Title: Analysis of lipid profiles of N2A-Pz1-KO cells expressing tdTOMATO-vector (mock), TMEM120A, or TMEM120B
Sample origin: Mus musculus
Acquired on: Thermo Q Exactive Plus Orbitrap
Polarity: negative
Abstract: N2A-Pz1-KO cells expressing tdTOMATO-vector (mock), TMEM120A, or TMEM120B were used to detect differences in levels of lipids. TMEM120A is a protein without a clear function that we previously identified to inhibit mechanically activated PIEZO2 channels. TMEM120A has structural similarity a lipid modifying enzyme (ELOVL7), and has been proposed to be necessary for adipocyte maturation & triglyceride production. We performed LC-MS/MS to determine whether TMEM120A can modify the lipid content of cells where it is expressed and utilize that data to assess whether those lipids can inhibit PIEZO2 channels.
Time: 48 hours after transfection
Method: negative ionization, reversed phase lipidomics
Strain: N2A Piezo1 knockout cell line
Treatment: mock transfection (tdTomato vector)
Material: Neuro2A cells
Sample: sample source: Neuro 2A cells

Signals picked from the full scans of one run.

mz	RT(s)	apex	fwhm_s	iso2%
676.5897	857	5.2e4	4	-
809.6391	858	2.4e5	12	-
315.2287	858	6.0e4	16	-
227.1653	858	4.3e4	4	-
886.6565	858	2.6e5	18	-
675.5219	858	2.4e5	11	-
599.5284	858	1.3e5	11	-
653.5267	858	1.1e5	9	-
742.5758	858	1.1e5	11	-
639.5763	858	6.6e4	20	-
786.5307	858	5.6e4	13	-
556.4452	858	5.4e4	9	-
759.6058	858	5.0e4	4	-
361.2573	858	4.6e4	5	-
201.1132	858	4.4e4	5	-
626.5477	859	3.1e5	12	-
759.5788	859	2.4e5	11	-
836.5819	859	6.5e4	10	-
830.5936	859	5.6e4	10	-
369.3646	859	4.2e4	4	-
788.9772	859	6.6e4	33	-
201.0254	859	4.6e4	5	-
654.4947	859	4.1e4	2	-
785.5923	860	1.0e5	20	-
923.6597	860	9.2e4	12	-
810.6067	860	8.7e4	5	-
836.6591	860	7.8e4	13	-
695.5286	860	7.5e4	8	-
557.4783	860	7.4e4	15	-
743.5795	860	6.7e4	15	-
479.0243	860	4.6e4	5	-
894.6615	860	3.4e5	14	17
908.6981	860	2.7e5	12	-
927.6800	860	1.0e5	11	-
257.2396	860	8.3e4	7	-
740.6416	860	7.9e4	9	-
848.6872	860	7.8e4	11	-
627.4761	860	7.3e4	12	-
443.0664	860	6.8e4	151	-
808.6023	861	2.8e5	15	-
